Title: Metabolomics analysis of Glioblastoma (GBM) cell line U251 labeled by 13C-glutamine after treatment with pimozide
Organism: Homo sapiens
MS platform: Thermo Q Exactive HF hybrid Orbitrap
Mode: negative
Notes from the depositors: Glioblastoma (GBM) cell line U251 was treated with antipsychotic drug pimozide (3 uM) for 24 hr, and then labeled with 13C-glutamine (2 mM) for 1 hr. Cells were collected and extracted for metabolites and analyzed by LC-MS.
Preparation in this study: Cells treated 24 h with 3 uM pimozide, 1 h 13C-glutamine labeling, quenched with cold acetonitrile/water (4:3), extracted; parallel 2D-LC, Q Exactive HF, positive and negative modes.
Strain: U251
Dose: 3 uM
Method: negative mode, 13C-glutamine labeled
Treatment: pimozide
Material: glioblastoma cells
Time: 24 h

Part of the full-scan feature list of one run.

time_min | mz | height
6.78 | 259.894 | 4.9e5
6.78 | 143.035 | 1.9e5
6.78 | 297.869 | 6.4e5
6.78 | 161.045 | 3.0e5
6.78 | 296.866 | 1.8e5
6.78 | 259.875 | 7.0e5
6.78 | 167.837 | 3.0e5
6.78 | 119.035 | 2.6e5
6.78 | 221.902 | 2.5e5
6.78 | 297.850 | 1.7e5
6.79 | 171.832 | 2.0e5
6.79 | 299.866 | 6.1e5
6.79 | 225.061 | 1.5e6
6.79 | 257.878 | 1.3e6
6.79 | 193.017 | 3.7e5
6.79 | 225.916 | 2.2e5
6.79 | 301.863 | 1.9e5
6.79 | 261.892 | 1.3e6
6.79 | 263.889 | 7.6e5
6.79 | 295.852 | 5.8e5
6.79 | 260.889 | 2.9e5
6.79 | 262.886 | 1.9e5
6.79 | 293.855 | 6.5e5
6.80 | 272.090 | 3.2e5
6.80 | 113.024 | 2.1e5
6.80 | 226.083 | 2.6e5
6.80 | 505.988 | 2.1e5
6.80 | 267.036 | 1.8e5
6.80 | 92.034 | 4.2e5
6.80 | 169.834 | 3.9e5
6.80 | 71.014 | 3.8e5
6.80 | 335.961 | 2.2e5
6.80 | 252.994 | 2.0e5
6.81 | 118.014 | 8.5e5
6.81 | 265.018 | 4.5e5
6.81 | 347.075 | 2.4e5
6.81 | 231.062 | 7.3e5
6.81 | 94.981 | 2.2e5
6.81 | 357.104 | 1.7e5
6.81 | 155.002 | 7.1e5
